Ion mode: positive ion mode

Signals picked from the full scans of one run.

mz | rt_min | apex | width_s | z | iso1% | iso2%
122.027 | 2.55 | 3.0e0 | 2 | - | - | -
549.175 | 2.55 | 1.2e1 | 3 | - | - | -
140.953 | 2.56 | 6.1e0 | 7 | - | - | -
112.013 | 2.58 | 8.1e0 | 6 | - | - | -
145.935 | 2.60 | 1.1e1 | 5 | - | - | -
281.046 | 2.60 | 5.1e0 | 4 | - | - | -
434.167 | 2.60 | 2.1e1 | 2 | - | - | -
114.971 | 2.60 | 1.5e1 | 6 | - | - | -
208.944 | 2.60 | 1.1e1 | 3 | - | - | -
110.017 | 2.60 | 7.1e0 | 6 | - | - | -
140.995 | 2.60 | 3.0e0 | 2 | - | - | -
154.968 | 2.61 | 4.1e0 | 5 | - | - | -
187.133 | 2.62 | 3.1e0 | 4 | - | - | -
384.015 | 2.63 | 1.2e1 | 3 | - | - | -
111.517 | 2.63 | 4.1e0 | 7 | - | - | -
189.112 | 2.63 | 2.0e0 | 5 | - | - | -
195.119 | 2.65 | 1.3e1 | 5 | - | - | -
203.140 | 2.66 | 4.0e1 | 2 | - | - | -
111.021 | 2.66 | 2.4e1 | 9 | - | - | -
249.129 | 2.66 | 1.3e1 | 3 | - | - | -
112.962 | 2.66 | 1.2e1 | 4 | - | - | -
147.974 | 2.66 | 2.0e0 | 4 | - | - | -
130.049 | 2.66 | 5.1e0 | 2 | - | - | -
476.004 | 2.66 | 4.1e0 | 5 | - | - | -
171.140 | 2.66 | 3.0e0 | 3 | - | - | -
231.054 | 2.66 | 2.0e0 | 5 | - | - | -
123.041 | 2.67 | 4.1e0 | 2 | - | - | -
130.009 | 2.68 | 7.1e0 | 3 | - | - | -
114.073 | 2.69 | 4.4e0 | 6 | - | - | -
422.165 | 2.71 | 9.9e0 | 4 | - | - | -
308.079 | 2.72 | 1.4e1 | 4 | - | - | -
115.962 | 2.72 | 7.3e0 | 4 | - | - | -
126.958 | 2.74 | 6.1e0 | 7 | - | - | -
279.139 | 2.75 | 3.0e1 | 3 | - | - | -
158.003 | 2.77 | 1.8e1 | 9 | - | - | -
259.047 | 2.77 | 1.6e1 | 5 | - | - | -
120.087 | 2.77 | 4.1e0 | 4 | - | - | -
143.962 | 2.78 | 6.1e0 | 3 | - | - | -
275.900 | 2.78 | 3.0e0 | 3 | - | - | -
102.013 | 2.79 | 6.4e0 | 7 | - | - | -
112.078 | 2.79 | 3.0e0 | 3 | - | - | -
599.271 | 2.79 | 2.0e0 | 4 | - | - | -
102.018 | 2.82 | 7.5e0 | 4 | - | - | -
241.883 | 2.82 | 5.1e0 | 7 | - | - | -
141.958 | 2.84 | 3.9e1 | 4 | - | - | -
259.039 | 2.85 | 2.5e1 | 4 | - | - | -
185.975 | 2.87 | 6.1e0 | 4 | - | - | -
255.102 | 2.87 | 3.0e0 | 3 | - | - | -
125.961 | 2.87 | 2.0e0 | 6 | - | - | -
111.018 | 2.88 | 2.9e1 | 5 | - | - | -
303.866 | 2.88 | 3.0e0 | 6 | - | - | -
169.987 | 2.89 | 1.1e1 | 5 | - | - | -
116.068 | 2.89 | 5.1e0 | 3 | - | - | -
428.165 | 2.89 | 2.0e0 | 5 | - | - | -
145.933 | 2.90 | 1.8e1 | 10 | - | - | -
111.985 | 2.90 | 1.2e1 | 7 | - | - | -
476.185 | 2.92 | 1.6e1 | 3 | - | - | -
424.198 | 2.92 | 3.0e0 | 3 | - | - | -
335.111 | 2.93 | 1.3e1 | 5 | - | - | -
112.016 | 2.93 | 1.1e1 | 8 | - | - | -
136.114 | 2.93 | 4.1e0 | 5 | - | - | -
110.017 | 2.93 | 1.0e1 | 7 | - | - | -
112.959 | 2.94 | 1.1e1 | 4 | - | - | -
302.213 | 2.96 | 9.1e0 | 5 | - | - | -
115.961 | 2.97 | 8.7e0 | 4 | - | - | -
155.010 | 2.97 | 5.3e0 | 5 | - | - | -
235.063 | 2.98 | 1.9e1 | 3 | - | - | -
187.955 | 2.98 | 5.1e0 | 4 | - | - | -
171.155 | 2.98 | 3.0e0 | 5 | - | - | -
158.005 | 2.99 | 1.5e1 | 7 | - | - | -
114.075 | 2.99 | 3.0e0 | 5 | - | - | -
137.991 | 2.99 | 2.0e0 | 6 | - | - | -
140.992 | 3.00 | 2.0e0 | 4 | - | - | -
112.015 | 3.02 | 1.2e1 | 6 | - | - | -
171.995 | 3.02 | 8.1e0 | 6 | - | - | -
139.023 | 3.04 | 3.0e0 | 5 | - | - | -
125.963 | 3.04 | 2.0e0 | 5 | - | - | -
153.123 | 3.05 | 3.0e0 | 3 | - | - | -
135.105 | 3.05 | 2.0e0 | 5 | - | - | -
169.978 | 3.06 | 1.1e1 | 3 | - | - | -
149.955 | 3.07 | 7.1e0 | 4 | - | - | -
916.218 | 3.08 | 1.0e1 | 3 | - | - | -
115.962 | 3.09 | 7.6e0 | 7 | - | - | -
117.930 | 3.09 | 6.1e0 | 4 | - | - | -
135.093 | 3.09 | 3.0e0 | 4 | - | - | -
114.973 | 3.10 | 1.1e1 | 8 | - | - | -
100.510 | 3.10 | 8.1e0 | 20 | - | - | -
125.967 | 3.10 | 4.1e0 | 4 | - | - | -
758.183 | 3.11 | 2.0e1 | 3 | - | - | -
406.051 | 3.11 | 8.1e0 | 3 | - | - | -
116.067 | 3.11 | 4.1e0 | 6 | - | - | -
110.018 | 3.12 | 9.1e0 | 9 | - | - | -
149.948 | 3.14 | 6.1e0 | 5 | - | - | -
101.040 | 3.15 | 2.0e0 | 4 | - | - | -
516.253 | 3.15 | 2.0e0 | 4 | - | - | -
112.021 | 3.17 | 1.1e1 | 2 | - | - | -
137.973 | 3.17 | 4.1e0 | 4 | - | - | -
229.156 | 3.19 | 1.9e1 | 3 | - | - | -
530.099 | 3.19 | 4.1e0 | 5 | - | - | -
209.091 | 3.20 | 1.9e1 | 4 | - | - | -
